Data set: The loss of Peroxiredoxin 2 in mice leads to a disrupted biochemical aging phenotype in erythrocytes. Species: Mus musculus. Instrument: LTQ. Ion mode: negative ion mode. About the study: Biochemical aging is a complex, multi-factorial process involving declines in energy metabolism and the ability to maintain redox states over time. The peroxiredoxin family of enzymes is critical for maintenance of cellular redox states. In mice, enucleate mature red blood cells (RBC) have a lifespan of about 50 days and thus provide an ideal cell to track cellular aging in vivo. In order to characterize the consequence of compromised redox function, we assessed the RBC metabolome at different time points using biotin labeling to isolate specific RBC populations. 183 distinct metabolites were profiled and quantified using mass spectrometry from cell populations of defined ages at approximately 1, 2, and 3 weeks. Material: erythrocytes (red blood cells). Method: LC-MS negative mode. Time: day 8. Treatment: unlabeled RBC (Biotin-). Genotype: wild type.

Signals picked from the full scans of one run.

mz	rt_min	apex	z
477.9	0.68	1.7e4	-
544.7	0.68	1.7e4	-
722.5	0.68	1.7e4	-
464.8	0.68	1.7e4	-
260.8	0.69	9.6e4	-
212.7	0.69	7.8e4	-
328.8	0.69	7.4e4	-
466.3	0.69	6.5e4	-
173.1	0.69	6.4e4	-
426.1	0.69	6.1e4	-
266.9	0.69	5.7e4	-
189.0	0.69	5.6e4	-
129.1	0.69	5.5e4	-
482.6	0.69	4.3e4	-
388.6	0.69	4.1e4	-
404.6	0.69	3.9e4	-
124.1	0.69	3.6e4	-
272.8	0.69	3.5e4	-
572.1	0.69	3.4e4	-
163.0	0.69	3.2e4	-
606.2	0.69	2.8e4	-
516.2	0.69	2.8e4	-
250.8	0.69	2.8e4	-
288.9	0.69	2.6e4	-
556.5	0.69	2.6e4	-
690.3	0.69	2.6e4	1
428.0	0.69	2.6e4	-
713.7	0.69	2.6e4	-
763.5	0.69	2.5e4	-
468.6	0.69	2.5e4	-
692.6	0.69	2.5e4	1
360.1	0.69	2.5e4	-
475.7	0.69	2.4e4	-
593.5	0.69	2.4e4	-
663.7	0.69	2.4e4	-
456.8	0.69	2.3e4	-
538.7	0.69	2.2e4	-
704.0	0.69	2.2e4	-
730.1	0.69	2.2e4	1
645.4	0.69	2.2e4	-
312.3	0.69	2.1e4	-
569.6	0.69	2.1e4	-
518.7	0.69	2.1e4	-
628.1	0.69	2.1e4	-
581.7	0.69	2.1e4	-
668.5	0.69	2.1e4	-
674.3	0.69	2.1e4	-
637.4	0.69	2.1e4	-
644.2	0.69	2.0e4	1
104.2	0.69	2.0e4	-
511.8	0.69	2.0e4	-
620.6	0.69	2.0e4	-
709.3	0.69	2.0e4	-
528.7	0.69	1.9e4	-
705.4	0.69	1.9e4	-
548.8	0.69	1.9e4	-
682.6	0.69	1.8e4	-
523.4	0.69	1.8e4	-
646.3	0.69	1.8e4	-
444.6	0.69	1.7e4	-
533.5	0.69	1.7e4	-
615.2	0.69	1.7e4	-
739.1	0.69	1.7e4	-
150.9	0.70	5.8e5	1
135.0	0.70	2.3e5	1
107.0	0.70	1.5e5	1
179.1	0.70	1.3e5	-
150.4	0.70	1.2e5	-
122.1	0.70	3.4e4	-
607.3	0.70	2.9e4	1
753.4	0.70	2.7e4	-
391.8	0.70	2.7e4	1
678.2	0.70	2.7e4	-
105.2	0.70	2.5e4	-
675.2	0.70	2.5e4	-
840.4	0.70	2.4e4	-
762.2	0.70	2.4e4	-
494.8	0.70	2.3e4	1
740.3	0.70	2.3e4	-
656.0	0.70	2.3e4	-
394.0	0.70	2.2e4	-
614.6	0.70	2.2e4	-
579.9	0.70	2.1e4	-
493.9	0.70	2.1e4	-
582.6	0.70	2.1e4	-
574.6	0.70	2.1e4	-
578.8	0.70	2.1e4	-
721.6	0.70	2.0e4	-
698.4	0.70	2.0e4	-
640.6	0.70	2.0e4	-
772.1	0.70	2.0e4	-
661.0	0.70	2.0e4	-
648.5	0.70	2.0e4	-
715.7	0.70	2.0e4	-
759.6	0.70	2.0e4	1
545.6	0.70	1.9e4	-
665.2	0.70	1.9e4	-
714.6	0.70	1.9e4	-
629.6	0.70	1.9e4	-
727.0	0.70	1.8e4	-
568.7	0.70	1.8e4	-
775.4	0.70	1.8e4	-
332.0	0.70	1.8e4	-
531.9	0.70	1.8e4	-
807.2	0.70	1.8e4	-
912.0	0.70	1.8e4	-
803.6	0.70	1.7e4	-
384.8	0.70	1.7e4	-
709.8	0.70	1.7e4	-
552.7	0.70	1.7e4	-
503.8	0.70	1.7e4	-
276.1	0.70	1.1e5	1
269.1	0.70	4.5e4	-
385.7	0.70	3.1e4	1
575.7	0.70	2.6e4	1
485.5	0.70	2.6e4	-
554.9	0.70	2.6e4	-
313.9	0.70	2.5e4	1
553.7	0.70	2.4e4	-
570.7	0.70	2.4e4	-
737.2	0.70	2.4e4	-
275.1	0.70	2.4e4	-
756.5	0.70	2.4e4	1
669.4	0.70	2.3e4	-
706.1	0.70	2.3e4	1
596.9	0.70	2.2e4	-
595.6	0.70	2.2e4	-
323.9	0.70	2.1e4	-
298.0	0.70	2.1e4	-
597.9	0.70	2.0e4	-
681.6	0.70	2.0e4	-
556.0	0.70	2.0e4	-
574.1	0.70	1.9e4	-
684.3	0.70	1.8e4	-
224.1	0.70	1.8e4	-
746.9	0.70	1.8e4	-
638.3	0.70	1.8e4	-
592.9	0.70	1.7e4	-
842.5	0.70	1.7e4	-
186.1	0.71	1.2e6	1
232.1	0.71	3.2e5	1
185.2	0.71	2.3e5	-
285.9	0.71	1.4e5	1
373.0	0.71	9.2e4	1
411.0	0.71	7.2e4	1
106.4	0.71	5.4e4	-
395.1	0.71	4.6e4	-
222.1	0.71	4.6e4	1
184.3	0.71	4.6e4	-
353.9	0.71	3.2e4	-
252.0	0.71	3.1e4	-
407.8	0.71	3.0e4	-
509.9	0.71	2.6e4	-
230.0	0.71	2.5e4	-
748.3	0.71	2.4e4	-
410.0	0.71	2.3e4	-
634.8	0.71	2.3e4	-
485.0	0.71	2.2e4	-
433.0	0.71	2.1e4	-
429.7	0.71	1.9e4	-
696.6	0.71	1.9e4	-
777.6	0.71	1.9e4	-
710.7	0.71	1.7e4	-
269.9	0.72	1.5e5	1
231.3	0.72	8.7e4	-
369.7	0.72	5.5e4	1
308.0	0.72	5.4e4	-
469.7	0.72	4.6e4	1
285.0	0.72	4.2e4	-
268.0	0.72	4.1e4	-
453.6	0.72	4.0e4	1
510.8	0.72	3.2e4	-
491.7	0.72	2.6e4	-
610.0	0.72	2.3e4	-
700.6	0.72	2.3e4	1
413.1	0.72	2.2e4	-
616.9	0.72	1.9e4	-
717.2	0.72	1.9e4	-
330.0	0.72	1.9e4	-
732.1	0.72	1.8e4	-
711.7	0.72	1.8e4	1
657.7	0.72	1.7e4	-
254.1	0.72	1.7e4	-
594.8	0.73	2.9e4	-
372.1	0.73	2.8e4	-
507.7	0.73	2.5e4	-
260.2	0.73	2.3e4	-
292.0	0.73	2.3e4	-
773.9	0.73	2.2e4	-
635.9	0.73	2.1e4	-
720.1	0.73	2.1e4	-
485.9	0.73	2.0e4	-
448.9	0.73	1.9e4	-
839.6	0.73	1.9e4	-
665.8	0.73	1.9e4	-
608.0	0.73	1.8e4	1
161.0	0.73	3.2e5	-
128.2	0.73	3.7e4	-
149.0	0.75	3.0e4	-
514.7	0.75	1.9e4	-
306.1	0.76	5.5e5	1
344.1	0.76	6.2e4	-
328.1	0.76	5.0e4	-
152.7	0.76	1.8e4	-
173.1	0.77	5.0e4	-
130.1	0.77	2.6e4	-
354.1	0.77	1.8e4	-
346.1	0.77	1.8e5	1
355.1	0.77	4.2e4	1
225.8	0.78	2.3e4	-
207.8	0.79	4.6e4	1
273.8	0.82	1.9e4	1
228.0	0.83	1.9e5	1
457.1	0.83	2.2e4	1
113.1	0.83	2.8e4	-
150.3	0.92	1.8e4	-
263.8	0.95	9.8e4	1
247.9	0.95	1.9e4	1
151.1	1.11	3.8e5	1
196.9	1.11	2.4e4	1
455.0	1.19	4.6e4	1
135.1	1.21	4.6e4	-
168.1	1.28	7.6e4	1
661.9	1.32	4.8e5	1
243.1	1.36	6.7e4	1
218.1	1.39	8.8e4	1
133.1	1.41	9.1e5	1
194.9	1.41	2.9e4	1
178.9	1.42	4.7e4	1
130.2	1.42	1.7e4	-
122.4	1.49	1.7e4	-
138.1	1.52	5.8e4	1
121.1	1.73	1.1e5	-
122.3	1.73	2.1e4	-
435.1	1.79	5.9e4	1
435.0	1.89	4.6e4	1
240.1	1.89	3.1e4	1
172.1	1.90	6.4e5	1
217.9	1.90	2.7e4	1
233.8	1.90	2.0e4	-
171.2	1.91	3.9e4	-
253.9	2.14	1.0e5	-
208.1	2.15	1.7e6	1
417.1	2.15	2.4e5	1
625.8	2.15	6.3e4	1
253.3	2.15	3.2e4	-
359.2	2.20	2.5e4	1
122.9	2.65	1.0e5	-
171.2	2.75	1.9e4	-
213.0	2.86	7.6e4	-
274.8	2.86	5.1e4	1
198.1	2.90	2.7e6	1
200.1	2.90	8.3e5	1
396.8	2.90	1.7e5	1
398.8	2.90	1.0e5	1
243.8	2.90	6.8e4	1
259.7	2.90	5.4e4	1
245.9	2.90	2.1e4	1
261.6	2.90	1.8e4	1
242.1	3.13	4.7e5	1
244.0	3.13	4.3e5	1
486.7	3.13	3.9e4	1
484.6	3.13	2.6e4	-
488.7	3.13	2.0e4	1
462.2	3.13	1.8e4	1
106.5	3.20	2.4e4	-
106.4	3.32	1.7e4	-
106.5	3.47	2.3e4	-
143.1	3.65	3.9e4	-
106.5	3.78	2.4e4	-
281.2	3.82	3.5e4	1
150.1	3.94	2.4e4	-
158.3	4.04	4.3e6	1
157.5	4.04	6.4e5	-
204.1	4.04	4.8e4	1
317.1	4.04	3.1e4	-
314.9	4.04	2.0e4	-
156.5	4.05	5.2e4	-
219.9	4.05	1.8e4	1
122.4	4.05	1.8e4	-
604.1	4.07	2.7e4	1
143.2	4.09	1.3e5	1
664.3	4.09	3.1e4	1
253.1	4.26	1.8e4	-
512.2	4.37	1.0e5	1
228.9	4.37	3.4e4	-
347.9	4.46	7.8e4	1
361.8	4.46	1.7e4	1
211.1	4.55	3.2e4	-
157.2	4.60	1.1e5	-
293.1	4.64	2.0e5	1
106.4	4.65	3.5e4	-
243.2	4.68	3.6e5	1
122.4	4.70	2.0e4	-
375.0	4.72	2.2e4	1
305.1	4.73	4.5e4	1
424.8	4.80	9.0e4	1
362.9	4.80	3.8e4	-
311.1	4.81	3.0e4	1
313.2	4.85	3.6e4	1
145.0	4.85	5.3e4	-
235.2	4.92	3.8e4	-
190.3	4.93	7.2e6	1
189.5	4.93	1.9e6	-
188.5	4.93	2.0e5	-
236.1	4.93	7.1e4	1
381.1	4.93	4.3e4	1
380.2	4.93	2.6e4	-
257.3	4.93	2.1e4	-
171.2	4.95	8.2e4	-
297.2	4.96	8.3e4	1
106.4	4.98	3.8e4	-
645.1	5.00	3.3e4	1
339.2	5.01	2.2e4	-
474.7	5.02	7.6e4	1
412.9	5.02	3.7e4	1
257.2	5.04	2.3e4	1
211.1	5.06	2.4e4	-
447.2	5.06	1.8e4	1
279.2	5.07	7.0e4	1
271.3	5.07	5.3e4	1
292.0	5.07	2.1e4	-
339.2	5.08	8.3e4	1
377.7	5.11	4.0e4	1
344.2	5.11	1.9e4	-
341.2	5.11	2.3e4	1
277.1	5.12	7.2e5	1
338.7	5.12	3.0e5	1
337.9	5.12	5.2e4	-
194.1	5.12	4.8e4	1
185.2	5.12	4.1e4	-
353.3	5.13	2.0e4	1
149.2	5.13	6.1e4	-
310.8	5.14	3.2e5	1
249.2	5.14	3.0e5	1
301.0	5.14	3.0e4	-
263.2	5.14	2.9e4	-
742.2	5.15	1.0e5	1
310.3	5.15	4.3e4	-
370.8	5.15	1.9e4	-
362.7	5.16	4.3e4	-
367.3	5.17	6.0e4	1
378.7	5.17	2.2e4	-
378.1	5.17	1.8e4	-
316.6	5.18	2.6e4	-
229.1	5.18	1.8e4	-
290.2	5.18	2.4e4	-
355.2	5.19	2.4e4	-
402.2	5.20	2.8e4	-
305.2	5.20	1.7e4	-
222.4	5.20	3.8e4	-
404.2	5.20	1.9e4	-
463.9	5.20	1.8e4	-
381.3	5.21	3.0e5	1
399.2	5.21	2.2e4	-
398.2	5.21	1.9e4	-
199.2	5.22	4.3e5	1
330.6	5.22	3.7e4	-
646.1	5.23	1.5e5	1
359.2	5.23	3.8e4	1
632.1	5.23	3.5e4	1
478.1	5.23	1.8e4	-
295.3	5.24	2.3e4	-
175.1	5.24	2.0e4	-
455.4	5.25	4.0e4	-
387.0	5.25	2.9e4	-
474.5	5.25	2.4e4	-
760.4	5.25	2.1e4	1
235.1	5.25	2.0e4	-
456.5	5.25	6.4e5	1
412.9	5.25	1.1e5	1
395.4	5.25	3.6e4	1
412.2	5.25	3.4e4	-
453.2	5.25	2.7e4	-
326.4	5.25	2.6e4	-
417.2	5.25	2.4e4	-
265.2	5.26	4.3e4	1
397.3	5.26	2.6e4	-
327.2	5.26	2.4e4	-
297.3	5.27	1.1e5	1
296.3	5.27	6.9e4	-
250.4	5.27	3.8e4	-
792.1	5.27	1.9e4	1
225.3	5.27	5.3e4	1
439.4	5.27	1.9e4	-
475.2	5.28	3.2e4	-
526.3	5.28	2.3e4	1
832.7	5.28	2.1e4	-
150.2	5.28	1.9e4	-
131.2	5.28	1.9e4	-
378.8	5.28	1.8e4	-
238.4	5.28	1.8e4	-
356.5	5.28	1.8e4	-
457.3	5.28	1.8e4	-
286.3	5.28	1.7e4	-
213.2	5.29	3.4e7	1
426.9	5.29	1.2e6	1
258.9	5.29	4.4e5	1
328.3	5.29	5.5e4	-
106.3	5.29	4.3e4	-
